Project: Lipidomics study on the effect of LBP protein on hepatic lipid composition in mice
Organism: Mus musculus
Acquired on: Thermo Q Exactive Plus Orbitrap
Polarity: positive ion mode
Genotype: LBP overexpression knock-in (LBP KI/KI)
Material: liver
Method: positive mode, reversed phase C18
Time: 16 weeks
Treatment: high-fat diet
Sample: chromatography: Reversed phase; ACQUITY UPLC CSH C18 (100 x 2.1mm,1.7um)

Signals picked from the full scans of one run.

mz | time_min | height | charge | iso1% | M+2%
648.2833 | 2.11 | 2.6e5 | - | - | -
496.2636 | 2.11 | 2.1e5 | - | - | -
618.2501 | 2.11 | 2.0e5 | - | - | -
1039.6750 | 2.14 | 1.6e6 | 1 | 61 | 19
426.3594 | 2.14 | 1.3e6 | 1 | 36 | -
1017.6931 | 2.14 | 6.1e5 | 1 | 51 | -
949.6293 | 2.14 | 4.5e5 | - | - | -
971.6108 | 2.14 | 2.8e5 | - | - | -
479.3344 | 2.14 | 2.2e5 | - | - | -
638.2748 | 2.14 | 2.1e5 | - | - | -
778.9994 | 2.14 | 1.9e5 | 2 | 70 | -
270.2156 | 2.14 | 1.8e5 | - | - | -
329.2336 | 2.14 | 1.7e5 | - | - | -
327.2176 | 2.14 | 1.6e5 | - | - | -
365.1071 | 2.14 | 1.4e5 | - | - | -
629.5582 | 2.14 | 1.3e5 | - | - | -
343.1554 | 2.14 | 1.3e5 | - | - | -
297.2074 | 2.14 | 1.1e5 | - | - | -
476.2769 | 2.16 | 1.4e6 | 1 | 21 | -
606.3115 | 2.16 | 2.8e5 | - | - | -
492.2512 | 2.16 | 2.3e5 | - | - | -
468.3917 | 2.16 | 2.2e5 | - | - | -
1065.6902 | 2.16 | 2.1e5 | - | - | -
265.2175 | 2.16 | 1.7e5 | - | - | -
538.2476 | 2.16 | 1.4e5 | - | - | -
550.4490 | 2.16 | 1.0e5 | - | - | -
371.2806 | 2.16 | 8.6e4 | - | - | -
612.3281 | 2.18 | 4.3e5 | 1 | 27 | -
436.2835 | 2.18 | 2.9e5 | - | - | -
520.3435 | 2.18 | 2.9e5 | - | - | -
265.1811 | 2.18 | 1.7e5 | - | - | -
213.1131 | 2.18 | 1.5e5 | - | - | -
536.1682 | 2.18 | 1.4e5 | - | - | -
278.2490 | 2.18 | 1.2e5 | - | - | -
433.3811 | 2.18 | 9.8e4 | - | - | -
242.2853 | 2.20 | 3.1e5 | - | - | -
399.3964 | 2.20 | 1.7e5 | - | - | -
877.8073 | 2.20 | 1.6e5 | - | - | -
326.3066 | 2.20 | 1.5e5 | - | - | -
343.2495 | 2.20 | 9.6e4 | - | - | -
530.4075 | 2.20 | 8.2e4 | - | - | -
336.3273 | 2.23 | 3.2e5 | 1 | 25 | -
498.2587 | 2.23 | 3.1e5 | - | - | -
897.7343 | 2.23 | 2.4e5 | - | - | -
519.4115 | 2.23 | 1.4e5 | - | - | -
332.1717 | 2.23 | 8.8e4 | - | - | -
415.3910 | 2.25 | 1.8e5 | - | - | -
408.2893 | 2.25 | 1.6e5 | - | - | -
348.2888 | 2.25 | 1.2e5 | - | - | -
308.2960 | 2.25 | 1.1e5 | - | - | -
329.3259 | 2.25 | 9.1e4 | - | - | -
502.2930 | 2.27 | 1.3e6 | 1 | 28 | -
352.3224 | 2.27 | 9.3e5 | 1 | 24 | -
341.3065 | 2.27 | 6.8e5 | 1 | 22 | -
376.3203 | 2.27 | 4.7e5 | 1 | 25 | -
392.2939 | 2.27 | 2.7e5 | - | - | -
368.3539 | 2.27 | 2.6e5 | 1 | 22 | -
390.2780 | 2.27 | 2.4e5 | - | - | -
646.3954 | 2.27 | 2.3e5 | 1 | 34 | -
364.1229 | 2.27 | 2.0e5 | - | - | -
392.3149 | 2.27 | 1.9e5 | - | - | -
518.2680 | 2.27 | 1.8e5 | - | - | -
254.2490 | 2.27 | 1.8e5 | - | - | -
566.3232 | 2.27 | 1.7e5 | - | - | -
564.2636 | 2.27 | 1.2e5 | - | - | -
540.2488 | 2.27 | 1.1e5 | - | - | -
364.2626 | 2.27 | 1.0e5 | - | - | -
618.3646 | 2.27 | 9.9e4 | - | - | -
565.3160 | 2.27 | 8.5e4 | - | - | -
583.3270 | 2.29 | 2.5e6 | 1 | 30 | 6
623.3205 | 2.29 | 1.1e6 | 1 | 31 | 7
374.3044 | 2.29 | 6.1e5 | 1 | 23 | -
548.3736 | 2.29 | 5.0e5 | 1 | 43 | -
645.3025 | 2.29 | 3.8e5 | 1 | 38 | -
639.2905 | 2.29 | 2.3e5 | 1 | 27 | -
397.3806 | 2.29 | 1.6e5 | - | - | -
707.2731 | 2.29 | 1.2e5 | - | - | -
592.2629 | 2.29 | 1.1e5 | - | - | -
396.3604 | 2.29 | 9.8e4 | - | - | -
462.2999 | 2.29 | 8.2e4 | - | - | -
687.2058 | 2.29 | 7.6e4 | - | - | -
524.2751 | 2.32 | 4.1e5 | 1 | 26 | -
586.2458 | 2.32 | 1.6e5 | - | - | -
480.3434 | 2.32 | 8.0e4 | - | - | -
532.3400 | 2.38 | 2.4e5 | 1 | 28 | -
666.4375 | 2.38 | 1.9e5 | 1 | 44 | -
881.7609 | 2.38 | 1.2e5 | - | - | -
636.4273 | 2.38 | 1.0e5 | - | - | -
548.3158 | 2.38 | 9.4e4 | - | - | -
904.8361 | 2.38 | 8.1e4 | - | - | -
526.3167 | 2.41 | 9.5e5 | 1 | 28 | -
482.3632 | 2.41 | 3.0e5 | 1 | 40 | -
510.3584 | 2.43 | 1.7e6 | 1 | 28 | 5
695.3965 | 2.43 | 1.5e5 | 1 | 37 | -
548.2965 | 2.45 | 1.1e5 | - | - | -
513.3218 | 2.45 | 9.8e4 | - | - | -
438.3005 | 2.50 | 1.7e5 | 1 | 27 | -
506.3273 | 2.50 | 7.6e4 | - | - | -
508.3793 | 2.52 | 2.6e5 | 1 | 28 | -
364.2177 | 2.55 | 1.4e5 | 1 | 23 | -
536.3742 | 2.55 | 7.9e4 | - | - | -
263.2384 | 2.57 | 4.1e5 | 1 | 20 | -
245.2278 | 2.57 | 9.8e4 | - | - | -
280.2650 | 2.59 | 2.1e6 | 1 | 20 | -
468.3113 | 2.59 | 2.6e5 | 1 | 24 | -
534.4547 | 2.59 | 8.0e4 | - | - | -
409.3814 | 2.62 | 1.6e5 | 1 | 26 | -
449.3742 | 2.64 | 1.3e5 | - | - | -
650.4436 | 2.66 | 7.2e5 | 1 | 36 | 8
672.4260 | 2.66 | 7.7e4 | - | - | -
358.3697 | 2.75 | 3.8e5 | 1 | 26 | -
332.9495 | 2.78 | 9.1e4 | - | - | -
554.5285 | 2.78 | 8.6e4 | - | - | -
435.3968 | 2.80 | 7.9e5 | 1 | 36 | -
475.3897 | 2.82 | 8.2e5 | 1 | 31 | -
491.3632 | 2.82 | 2.9e5 | 1 | 30 | -
498.4656 | 2.82 | 1.6e5 | - | - | -
428.3757 | 2.82 | 1.3e5 | - | - | -
512.4557 | 2.82 | 1.0e5 | - | - | -
497.4455 | 2.85 | 1.1e5 | - | - | -
876.8065 | 2.87 | 2.2e5 | 1 | 57 | -
874.7893 | 2.87 | 1.4e5 | - | - | -
638.4069 | 2.87 | 1.1e5 | - | - | -
608.3941 | 2.87 | 9.1e4 | - | - | -
288.2546 | 2.87 | 8.5e4 | - | - | -
213.1496 | 2.87 | 8.2e4 | - | - | -
1047.7405 | 2.89 | 4.4e5 | 1 | 59 | -
411.3965 | 2.89 | 3.6e5 | 1 | 27 | -
583.4217 | 2.89 | 2.7e5 | - | - | -
744.3015 | 2.89 | 2.6e5 | 1 | 53 | -
644.3240 | 2.89 | 2.1e5 | 1 | 42 | -
524.5900 | 2.89 | 1.9e5 | - | - | -
600.5234 | 2.89 | 1.6e5 | - | - | -
627.4744 | 2.89 | 1.5e5 | - | - | -
687.2847 | 2.89 | 1.2e5 | - | - | -
300.2181 | 2.89 | 8.7e4 | - | - | -
287.2425 | 2.89 | 8.7e4 | - | - | -
853.8087 | 2.89 | 8.2e4 | - | - | -
1069.7226 | 2.92 | 1.6e6 | 1 | 57 | 17
614.3446 | 2.92 | 1.4e6 | 1 | 26 | -
543.3465 | 2.92 | 3.7e5 | 2 | 55 | -
682.3316 | 2.92 | 3.3e5 | 1 | 26 | -
676.3156 | 2.92 | 3.2e5 | 1 | 23 | -
624.2985 | 2.92 | 2.6e5 | - | - | -
630.3109 | 2.92 | 2.5e5 | 1 | 31 | -
554.3382 | 2.92 | 1.6e5 | - | - | -
1085.6949 | 2.92 | 1.6e5 | - | - | -
691.2785 | 2.92 | 1.4e5 | - | - | -
646.2823 | 2.92 | 1.4e5 | - | - | -
592.3497 | 2.92 | 1.3e5 | - | - | -
211.1340 | 2.92 | 1.1e5 | - | - | -
662.3263 | 2.92 | 1.1e5 | - | - | -
301.5457 | 2.92 | 1.1e5 | - | - | -
628.4788 | 2.92 | 1.0e5 | - | - | -
269.2274 | 2.92 | 1.0e5 | - | - | -
637.3435 | 2.92 | 9.8e4 | - | - | -
676.4586 | 2.92 | 9.0e4 | - | - | -
611.3351 | 2.92 | 8.7e4 | - | - | -
606.3119 | 2.92 | 8.5e4 | - | - | -
302.1768 | 2.92 | 8.2e4 | - | - | -
561.8212 | 2.92 | 8.0e4 | - | - | -
209.1184 | 2.92 | 7.8e4 | - | - | -
608.3271 | 2.94 | 1.1e6 | 1 | 31 | 10
604.3159 | 2.94 | 2.1e5 | - | - | -
506.3641 | 2.94 | 1.9e5 | - | - | -
623.2924 | 2.94 | 1.5e5 | - | - | -
257.1759 | 2.94 | 1.4e5 | - | - | -
688.2867 | 2.94 | 1.2e5 | - | - | -
255.1604 | 2.94 | 1.2e5 | - | - | -
490.3766 | 2.94 | 1.1e5 | - | - | -
433.3791 | 2.94 | 1.1e5 | - | - | -
278.2211 | 2.94 | 1.1e5 | - | - | -
626.3010 | 2.94 | 1.1e5 | - | - | -
328.2486 | 2.94 | 1.1e5 | - | - | -
325.2025 | 2.94 | 1.0e5 | - | - | -
598.2973 | 2.94 | 9.2e4 | - | - | -
566.3425 | 2.94 | 9.2e4 | - | - | -
404.3024 | 2.94 | 9.0e4 | - | - | -
239.1654 | 2.94 | 8.9e4 | - | - | -
759.2267 | 2.94 | 8.7e4 | - | - | -
490.8197 | 2.94 | 8.2e4 | - | - | -
235.1705 | 2.94 | 8.0e4 | - | - | -
283.1551 | 2.94 | 8.0e4 | - | - | -
666.3069 | 2.96 | 1.6e5 | - | - | -
750.3187 | 2.96 | 1.4e5 | - | - | -
395.3654 | 2.96 | 8.3e4 | - | - | -
255.1239 | 2.96 | 8.2e4 | - | - | -
354.3381 | 2.99 | 1.2e6 | 1 | 26 | -
336.3275 | 2.99 | 5.9e5 | 1 | 27 | -
399.3963 | 2.99 | 5.4e5 | 1 | 25 | -
398.3759 | 2.99 | 1.3e5 | - | - | -
524.1476 | 2.99 | 1.1e5 | - | - | -
355.2497 | 2.99 | 9.0e4 | - | - | -
297.1710 | 2.99 | 8.6e4 | - | - | -
212.2020 | 2.99 | 8.1e4 | - | - | -
550.3893 | 3.01 | 1.2e6 | 1 | 33 | 7
376.3202 | 3.01 | 1.1e6 | 1 | 21 | -
622.4119 | 3.01 | 2.3e5 | - | - | -
392.2939 | 3.01 | 2.3e5 | 1 | 41 | -
572.3712 | 3.01 | 2.1e5 | - | - | -
